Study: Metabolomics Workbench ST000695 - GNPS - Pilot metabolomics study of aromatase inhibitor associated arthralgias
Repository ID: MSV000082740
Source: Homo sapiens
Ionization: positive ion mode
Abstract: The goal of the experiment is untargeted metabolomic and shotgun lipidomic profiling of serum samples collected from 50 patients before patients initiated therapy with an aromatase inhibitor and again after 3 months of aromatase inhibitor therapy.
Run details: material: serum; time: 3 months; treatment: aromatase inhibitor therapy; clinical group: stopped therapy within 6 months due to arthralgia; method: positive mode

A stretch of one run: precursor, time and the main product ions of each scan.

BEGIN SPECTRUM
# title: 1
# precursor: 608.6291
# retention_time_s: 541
mz	Intensity
195.0376	1
268.2982	20
269.2010	1
286.3113	4
340.3554	5
340.3757	1
590.5819	1
590.6241	23
591.3710	1
591.5667	1
591.6201	6
608.6324	100
END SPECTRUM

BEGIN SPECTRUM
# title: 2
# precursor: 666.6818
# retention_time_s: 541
mz	Intensity
59.0625	22
195.0319	7
264.2685	3
265.2720	6
278.2784	18
279.2909	14
280.2932	21
311.2961	22
368.3781	5
369.3501	33
472.4973	6
607.5693	13
630.5817	7
630.6397	20
648.6462	100
649.2908	5
649.3016	11
649.5506	7
END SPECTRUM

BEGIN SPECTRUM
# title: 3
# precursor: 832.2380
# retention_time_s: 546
mz	Intensity
184.0735	5
185.0747	1
221.0852	3
266.9996	1
281.0521	7
295.1057	1
299.0638	1
341.0187	2
355.0705	22
400.9872	1
415.0350	2
429.0896	3
503.1036	3
577.1213	3
649.5187	1
709.3906	1
773.5219	1
832.2385	100
END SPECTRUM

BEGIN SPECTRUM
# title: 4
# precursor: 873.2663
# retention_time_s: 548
mz	Intensity
59.0629	11
184.0729	20
185.0825	2
195.0340	8
575.4915	2
814.6664	10
873.2659	100
END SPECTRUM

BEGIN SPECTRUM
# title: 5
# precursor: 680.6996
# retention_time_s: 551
mz	Intensity
59.0629	4
367.3373	3
369.3510	15
439.2019	5
495.2651	22
551.3288	21
607.3889	31
645.5654	3
662.6589	6
662.6924	3
663.4533	100
680.7000	46
END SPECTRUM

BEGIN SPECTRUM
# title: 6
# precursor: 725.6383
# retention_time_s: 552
mz	Intensity
59.0631	16
195.0407	1
520.5019	1
542.4910	3
628.4814	1
646.6386	1
649.6742	1
665.5203	1
666.4818	7
667.2534	1
667.6774	1
684.5875	1
685.2079	1
690.5121	1
725.6399	100
END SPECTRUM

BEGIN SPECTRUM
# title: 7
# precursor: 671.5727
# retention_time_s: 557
mz	Intensity
147.1179	4
161.1355	3
175.1465	2
189.1660	3
219.2144	3
229.1882	2
243.2082	3
257.2267	3
259.2413	4
303.2356	9
367.3447	5
369.3506	100
398.3785	4
636.5964	13
654.4362	3
671.5720	77
END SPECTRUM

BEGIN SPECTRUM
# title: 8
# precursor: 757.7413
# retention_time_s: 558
mz	Intensity
83.0873	2
100.1129	29
184.0736	3
185.0807	1
337.2413	5
338.2378	1
338.2551	2
355.2530	2
696.5846	4
697.5582	2
697.5913	15
755.2866	1
755.3071	1
757.7418	100
END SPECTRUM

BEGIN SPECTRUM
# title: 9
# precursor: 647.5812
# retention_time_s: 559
mz	Intensity
95.0845	1
195.0468	1
243.2095	1
255.2082	1
279.2263	7
347.1818	2
367.3170	1
367.3413	2
369.3414	2
369.3566	11
369.3753	2
371.2956	2
385.3083	1
441.2945	3
463.4177	1
521.4406	1
645.5077	2
647.5772	100
END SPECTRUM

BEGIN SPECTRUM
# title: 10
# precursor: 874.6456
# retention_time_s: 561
mz	Intensity
217.0181	38
680.6182	87
874.6472	100
END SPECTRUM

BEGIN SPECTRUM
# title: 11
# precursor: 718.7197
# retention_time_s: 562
mz	Intensity
59.0629	100
60.0663	9
184.0734	17
360.3513	3
603.5461	4
640.6208	16
640.6413	5
641.6191	3
683.5802	9
716.3917	7
END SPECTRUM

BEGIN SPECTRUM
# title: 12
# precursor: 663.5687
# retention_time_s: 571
mz	Intensity
161.1317	4
193.1943	1
233.2213	5
257.2355	2
277.2097	1
277.2247	1
293.2069	2
295.2138	3
295.2264	6
295.2458	2
327.0828	1
369.3514	32
495.2609	9
551.3225	7
551.3509	6
607.3891	16
663.5610	100
END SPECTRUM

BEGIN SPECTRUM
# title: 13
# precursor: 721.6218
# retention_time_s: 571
mz	Intensity
59.0634	12
184.0722	4
195.0357	1
580.5292	4
721.6277	100
END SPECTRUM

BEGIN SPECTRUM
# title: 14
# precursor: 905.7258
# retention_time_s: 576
mz	Intensity
59.0611	4
184.0754	3
195.0322	2
845.6428	1
846.6436	1
902.7929	1
905.7274	100
END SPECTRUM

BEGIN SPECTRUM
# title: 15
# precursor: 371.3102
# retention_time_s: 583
mz	Intensity
59.0633	26
116.9680	42
118.9876	3
129.0528	9
147.0644	4
159.0178	6
184.8558	11
195.0348	100
232.9765	4
268.2582	7
268.9503	16
292.9994	6
310.9951	16
329.0080	31
353.0421	15
353.0638	3
354.3652	8
371.3155	36
END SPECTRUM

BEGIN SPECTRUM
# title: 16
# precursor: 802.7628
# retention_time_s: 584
mz	Intensity
184.0731	50
185.0763	12
262.2508	6
264.2678	20
502.4975	13
505.4267	8
507.4376	7
520.5082	32
522.5267	13
546.5157	6
559.4725	6
563.5115	8
573.4838	9
575.4991	9
601.5119	9
744.5483	7
784.6938	5
784.7520	100
END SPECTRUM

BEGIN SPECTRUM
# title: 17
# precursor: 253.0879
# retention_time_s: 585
mz	Intensity
59.0633	36
114.9555	2
116.9682	52
134.9790	7
152.9883	2
195.0361	100
253.0908	11
END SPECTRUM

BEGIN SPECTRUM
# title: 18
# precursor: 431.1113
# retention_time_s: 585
mz	Intensity
116.9679	13
134.9805	6
152.9912	2
195.0367	56
237.0840	100
431.1110	15
END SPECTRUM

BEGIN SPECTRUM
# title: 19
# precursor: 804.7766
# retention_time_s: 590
mz	Intensity
504.5040	5
505.4232	13
507.4399	22
509.4537	8
519.4390	11
522.5217	40
533.4541	21
535.4688	6
540.5288	19
545.4571	17
547.4650	16
559.4681	10
561.4838	14
573.4832	5
575.4971	9
786.7655	25
787.6741	6
804.7727	100
END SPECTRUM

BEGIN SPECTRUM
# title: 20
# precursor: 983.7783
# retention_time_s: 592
mz	Intensity
59.0634	4
184.0712	1
184.0820	1
195.0349	2
788.6514	3
789.6172	15
873.6988	3
898.6370	1
898.6652	1
898.6943	10
901.7111	2
915.6395	3
923.6522	6
923.6877	2
923.7202	3
983.7758	100
END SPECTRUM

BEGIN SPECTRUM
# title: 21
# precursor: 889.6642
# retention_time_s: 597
mz	Intensity
265.2556	1
573.4799	1
574.4872	3
575.5017	10
576.5031	21
577.5131	9
578.5200	16
590.4888	1
590.5077	1
592.5028	2
601.5146	13
602.5200	26
603.5342	2
604.5336	7
615.5063	1
616.5051	1
872.7328	9
889.6616	100
END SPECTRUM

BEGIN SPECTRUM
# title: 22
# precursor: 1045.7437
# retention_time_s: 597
mz	Intensity
116.9665	6
195.0361	100
849.6548	3
850.6841	8
851.6983	11
851.7439	2
1045.7386	97
END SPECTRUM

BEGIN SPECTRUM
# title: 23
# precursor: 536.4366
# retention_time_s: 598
mz	Intensity
119.0884	3
120.0926	3
145.1013	4
147.0656	2
157.1011	9
171.1143	3
177.1617	5
199.1497	9
211.1467	2
267.2020	3
269.2231	2
281.0438	6
281.2318	3
299.0588	4
415.0396	2
429.3684	2
444.3716	43
536.4354	100
END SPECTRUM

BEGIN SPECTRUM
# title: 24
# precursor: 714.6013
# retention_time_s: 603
mz	Intensity
147.1168	4
161.1335	3
175.1503	4
187.1476	2
189.1612	3
243.2099	3
247.2390	3
257.2253	2
287.2684	2
367.3377	25
368.1589	3
369.3508	100
385.3494	19
580.4954	5
714.6025	65
END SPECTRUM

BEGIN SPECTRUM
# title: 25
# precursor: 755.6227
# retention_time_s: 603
mz	Intensity
59.0640	15
482.4362	2
510.4482	15
510.4578	10
538.4846	11
755.6256	100
END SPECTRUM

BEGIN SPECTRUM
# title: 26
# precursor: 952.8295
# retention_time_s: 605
mz	Intensity
83.0868	1
100.1127	7
184.0740	1
574.4940	1
576.5028	1
758.5667	14
892.6817	1
949.7590	1
952.8286	100
END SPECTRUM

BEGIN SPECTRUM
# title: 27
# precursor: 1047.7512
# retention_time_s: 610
mz	Intensity
116.9688	4
195.0352	100
852.7130	6
853.7126	21
1047.7501	98
END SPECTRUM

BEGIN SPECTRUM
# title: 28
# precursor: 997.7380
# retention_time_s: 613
mz	Intensity
116.9693	6
195.0366	100
649.5097	2
650.5186	6
852.7266	3
980.6623	3
980.7352	3
997.7416	83
END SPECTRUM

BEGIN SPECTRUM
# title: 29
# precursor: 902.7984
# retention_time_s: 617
mz	Intensity
599.5016	3
600.5045	2
601.5131	8
602.5158	11
603.5218	15
604.5267	12
605.5330	7
606.5362	1
607.5419	1
867.7712	1
867.8345	1
881.7639	1
884.7679	1
885.7720	10
902.7997	100
END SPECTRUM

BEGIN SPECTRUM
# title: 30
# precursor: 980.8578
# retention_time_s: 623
mz	Intensity
83.0848	1
100.1130	7
184.0744	1
575.4923	1
577.5306	1
599.5031	1
611.4574	1
612.4547	1
625.5164	1
786.5978	19
895.7117	1
945.8581	1
963.7812	1
963.9180	1
980.8561	100
END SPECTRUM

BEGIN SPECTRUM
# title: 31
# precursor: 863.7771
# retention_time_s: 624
mz	Intensity
59.0632	5
549.4824	10
551.5012	9
562.4857	2
563.4847	2
564.4990	3
565.5019	2
566.5131	3
575.4990	11
576.5098	1
577.5159	10
589.5143	1
591.5223	1
603.5317	8
604.5226	1
845.8187	2
846.7684	1
863.7755	100
END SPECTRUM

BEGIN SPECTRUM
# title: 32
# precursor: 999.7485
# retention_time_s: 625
mz	Intensity
116.9664	3
143.1175	15
195.0360	100
575.4927	11
576.4943	8
577.4968	4
577.5264	5
603.5206	3
625.5152	4
849.7592	4
853.7357	17
879.7656	6
939.7448	16
939.7725	3
957.7411	12
982.6369	2
982.7085	22
999.7413	91
END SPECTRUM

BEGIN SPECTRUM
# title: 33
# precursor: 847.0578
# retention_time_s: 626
mz	Intensity
184.0753	6
243.2055	8
261.2253	12
313.2735	15
546.5624	9
547.4705	56
549.4908	90
551.4982	41
573.4849	100
575.5020	89
577.5178	26
579.5456	9
601.5125	50
603.5309	14
603.5497	12
788.6319	7
829.7319	17
829.8152	17
END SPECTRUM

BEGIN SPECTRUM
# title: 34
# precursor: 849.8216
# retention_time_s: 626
mz	Intensity
239.2370	2
313.2735	2
549.4876	45
550.4902	71
551.5025	35
552.5060	57
575.5023	67
576.5052	100
577.5179	27
578.5213	52
603.5339	8
604.5378	19
832.7433	7
847.0372	3
END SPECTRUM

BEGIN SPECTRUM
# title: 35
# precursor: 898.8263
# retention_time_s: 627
mz	Intensity
203.1803	4
269.2278	4
287.2379	8
313.2739	6
339.2903	6
551.5025	8
575.5034	12
577.5199	100
597.4897	3
599.5046	45
601.5188	28
603.5350	13
625.5200	35
627.5340	3
863.7419	3
880.8465	3
881.7589	31
895.8969	2
END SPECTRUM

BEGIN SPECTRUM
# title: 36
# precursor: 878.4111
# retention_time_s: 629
mz	Intensity
264.2444	3
265.2507	2
575.5057	9
576.5071	42
577.5094	89
578.5155	100
579.5249	82
580.5271	63
581.5303	5
601.5129	6
602.5225	32
603.5262	82
604.5284	81
605.5368	17
606.5494	11
842.7747	2
860.7693	18
END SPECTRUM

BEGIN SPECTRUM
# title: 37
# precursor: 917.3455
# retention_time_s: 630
mz	Intensity
611.8777	9
612.8835	95
613.8907	60
614.8924	5
917.3412	100
END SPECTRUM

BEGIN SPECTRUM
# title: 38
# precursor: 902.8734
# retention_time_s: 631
mz	Intensity
339.2888	2
577.5154	4
578.5215	7
579.5250	7
599.5015	3
600.5061	11
601.5166	40
602.5219	88
603.5264	100
604.5380	58
605.5411	64
606.5546	2
607.5555	2
628.5366	7
629.5413	10
867.7708	5
885.7806	39
899.9061	3
END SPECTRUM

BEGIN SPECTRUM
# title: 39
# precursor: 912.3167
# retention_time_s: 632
mz	Intensity
591.5333	4
601.5133	3
602.5211	3
603.5294	4
604.5394	3
605.5419	2
607.8549	20
608.8585	20
609.8666	21
610.8747	12
611.8784	10
612.8809	6
613.5104	1
613.8884	3
625.5224	1
894.8649	4
895.7662	2
912.3126	100
END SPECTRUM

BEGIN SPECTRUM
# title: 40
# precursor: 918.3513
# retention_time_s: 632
mz	Intensity
612.8848	12
613.8915	100
614.8954	12
918.3509	95
END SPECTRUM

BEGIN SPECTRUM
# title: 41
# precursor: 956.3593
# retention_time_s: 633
mz	Intensity
59.0635	5
59.0758	1
83.0873	1
100.1143	2
184.0712	2
577.5159	2
601.5050	1
654.5415	2
673.5198	1
762.6136	1
895.7062	1
938.8991	5
938.9354	1
956.3605	100
END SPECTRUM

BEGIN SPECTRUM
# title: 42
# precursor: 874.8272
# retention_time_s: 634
mz	Intensity
263.2365	5
265.2521	3
313.2733	3
339.2891	3
551.5002	4
573.4841	3
575.5003	96
577.5157	91
579.5319	2
601.5161	100
603.5325	28
839.7452	4
857.7573	23
871.9724	4
END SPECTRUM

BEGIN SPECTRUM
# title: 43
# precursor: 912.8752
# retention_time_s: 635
mz	Intensity
264.2682	19
287.2378	8
339.2884	6
544.5063	7
565.5171	10
589.5157	8
591.5341	67
599.4974	8
603.5287	7
609.8715	8
613.5161	23
614.6209	18
615.5350	14
625.5194	20
630.6158	34
632.6316	86
894.8585	100
895.7770	20
END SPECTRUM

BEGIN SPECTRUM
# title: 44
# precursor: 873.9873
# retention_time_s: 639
mz	Intensity
574.4930	11
574.5958	44
575.4993	67
576.4998	89
576.6099	30
576.6260	13
577.5125	13
578.5161	24
599.5021	42
600.5059	46
600.5254	14
600.6094	12
601.5150	22
602.5189	39
855.7429	26
856.7375	19
856.7621	22
856.8489	100
END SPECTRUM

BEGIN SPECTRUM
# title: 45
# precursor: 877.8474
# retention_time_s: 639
mz	Intensity
265.2536	5
266.2569	3
339.2898	2
575.5023	7
576.5063	13
577.5161	81
578.5195	100
579.5325	6
580.5345	10
603.5320	62
604.5358	83
605.5507	2
606.5500	4
860.7775	15
874.9859	6
END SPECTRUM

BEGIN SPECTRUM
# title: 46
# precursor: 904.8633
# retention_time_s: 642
mz	Intensity
601.5179	5
602.5226	20
603.5310	46
604.5386	88
605.5419	100
606.5529	17
607.5568	19
630.5544	3
631.5586	4
887.7955	11
901.9165	2
END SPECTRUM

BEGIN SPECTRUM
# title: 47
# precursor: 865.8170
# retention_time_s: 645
mz	Intensity
551.5004	2
552.5028	4
563.5046	9
564.5049	15
565.5172	50
566.5209	97
577.5178	43
578.5203	87
580.5386	4
591.5348	45
592.5369	100
605.5484	6
606.5518	11
863.0457	2
END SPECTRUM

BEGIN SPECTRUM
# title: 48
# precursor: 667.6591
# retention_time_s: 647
mz	Intensity
147.1174	3
161.1328	3
243.2115	2
369.3519	76
370.3554	100
END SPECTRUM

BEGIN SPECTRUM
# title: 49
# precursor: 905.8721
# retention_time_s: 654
mz	Intensity
577.5193	4
578.5222	8
603.5350	37
604.5385	70
605.5508	61
606.5527	100
607.5663	3
608.5677	6
631.5638	4
632.5704	11
888.8084	5
902.9226	2
END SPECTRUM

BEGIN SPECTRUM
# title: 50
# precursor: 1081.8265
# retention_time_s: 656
mz	Intensity
116.9688	4
184.0730	6
195.0358	88
370.3542	3
1081.8346	100
END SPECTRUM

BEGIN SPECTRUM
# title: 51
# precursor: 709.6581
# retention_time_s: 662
mz	Intensity
59.0628	44
195.0309	5
655.4244	5
664.4429	7
709.6575	100
END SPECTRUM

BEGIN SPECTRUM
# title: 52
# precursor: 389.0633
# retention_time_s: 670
mz	Intensity
116.9681	24
134.9781	4
195.0358	100
371.0532	23
389.0639	7
END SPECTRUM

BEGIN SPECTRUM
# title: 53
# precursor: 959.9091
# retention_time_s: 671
mz	Intensity
263.2365	3
601.5174	48
602.5199	73
603.5266	6
604.5369	11
632.5690	3
659.5977	42
660.6011	100
661.6110	36
662.6163	80
686.6156	4
687.6268	4
688.6364	3
942.8542	18
END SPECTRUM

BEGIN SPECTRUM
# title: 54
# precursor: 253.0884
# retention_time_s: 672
mz	Intensity
59.0629	44
88.9377	3
114.9532	2
116.9683	68
134.9792	5
152.9895	3
195.0361	100
253.0900	13
END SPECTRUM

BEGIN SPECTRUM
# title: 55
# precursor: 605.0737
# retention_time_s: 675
mz	Intensity
217.0181	93
411.0477	100
605.0751	12
END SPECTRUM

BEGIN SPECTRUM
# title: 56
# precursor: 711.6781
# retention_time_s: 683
mz	Intensity
59.0628	38
195.0379	4
217.0144	7
321.2435	2
411.0460	2
411.0546	5
517.2318	2
517.3136	3
528.4959	3
651.2661	2
652.4695	15
658.4393	5
676.4412	14
693.3790	4
693.6541	9
694.4367	12
694.4776	14
711.6763	100
END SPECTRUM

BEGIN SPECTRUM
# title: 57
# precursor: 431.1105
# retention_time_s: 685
mz	Intensity
116.9686	15
134.9780	3
195.0359	70
237.0837	100
431.1128	10
END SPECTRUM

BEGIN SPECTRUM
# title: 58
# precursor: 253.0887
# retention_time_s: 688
mz	Intensity
59.0632	40
88.9377	2
114.9524	2
116.9682	66
134.9785	6
152.9893	2
195.0362	100
253.0902	12
END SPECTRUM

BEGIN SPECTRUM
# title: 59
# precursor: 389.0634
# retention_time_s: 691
mz	Intensity
116.9679	24
134.9779	3
195.0359	100
371.0530	20
389.0650	8
END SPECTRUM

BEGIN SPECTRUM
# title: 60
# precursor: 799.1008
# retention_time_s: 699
mz	Intensity
217.0171	52
411.0458	100
587.0567	6
605.0714	32
799.0981	17
END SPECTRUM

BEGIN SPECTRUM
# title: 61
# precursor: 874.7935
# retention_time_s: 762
mz	Intensity
575.4995	28
577.5161	21
600.4987	1
601.5173	26
603.5353	5
856.8397	1
857.7694	3
874.7819	100
END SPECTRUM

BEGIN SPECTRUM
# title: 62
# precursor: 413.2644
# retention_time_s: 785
mz	Intensity
59.0644	1
146.8731	2
148.8873	4
195.0381	3
217.0174	6
218.0192	5
219.0227	6
232.9824	33
250.9937	15
268.9993	2
293.0045	44
301.1396	3
311.0150	17
353.0242	6
353.0582	5
395.2858	3
396.2665	2
413.2663	100
END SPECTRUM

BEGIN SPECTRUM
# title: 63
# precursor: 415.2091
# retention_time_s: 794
mz	Intensity
59.0624	2
116.9702	2
119.0860	11
195.0350	5
217.0177	5
221.0876	6
221.1060	1
232.9840	3
250.9978	1
295.1915	3
303.0823	8
313.2072	1
355.0307	2
357.1547	5
379.3018	2
397.3024	3
398.3199	2
415.2098	100
END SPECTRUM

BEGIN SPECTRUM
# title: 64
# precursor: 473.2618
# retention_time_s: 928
mz	Intensity
59.0629	12
116.9685	18
134.9796	5
195.0366	94
237.0826	100
279.0947	20
388.2091	3
412.9579	5
473.2650	68
END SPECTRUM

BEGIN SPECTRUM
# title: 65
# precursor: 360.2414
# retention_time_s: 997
mz	Intensity
85.0288	2
105.0340	23
127.0399	5
145.0515	8
163.0760	100
217.0186	16
324.2157	7
325.1160	9
342.2222	5
343.0948	8
343.1492	6
343.1633	8
360.2399	17
END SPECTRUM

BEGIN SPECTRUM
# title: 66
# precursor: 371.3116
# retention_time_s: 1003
mz	Intensity
59.0631	20
88.9365	2
116.9679	51
118.9831	3
129.0531	4
134.9790	4
152.9874	2
184.8573	5
195.0362	100
237.0830	3
268.2634	5
268.9499	13
295.0005	2
310.9979	17
329.0077	25
353.0446	6
354.3720	6
371.3163	12
END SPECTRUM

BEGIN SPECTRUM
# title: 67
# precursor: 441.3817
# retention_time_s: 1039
mz	Intensity
59.0627	68
195.0358	43
217.0192	22
233.0069	28
241.0164	10
261.0227	13
321.2125	33
337.0091	21
364.1929	13
378.1778	34
378.1883	28
381.0117	57
381.0827	13
383.3123	77
396.2584	10
424.2978	10
424.3532	38
441.3872	100
END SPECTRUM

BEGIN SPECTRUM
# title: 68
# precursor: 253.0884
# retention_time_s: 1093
mz	Intensity
59.0631	39
88.9368	3
116.9678	60
134.9778	6
195.0359	100
253.0871	12
END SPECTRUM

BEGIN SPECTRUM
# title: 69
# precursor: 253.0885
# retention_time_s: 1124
mz	Intensity
59.0626	37
88.9375	2
114.9521	2
116.9680	57
134.9784	5
152.9891	2
195.0357	100
253.0902	14
END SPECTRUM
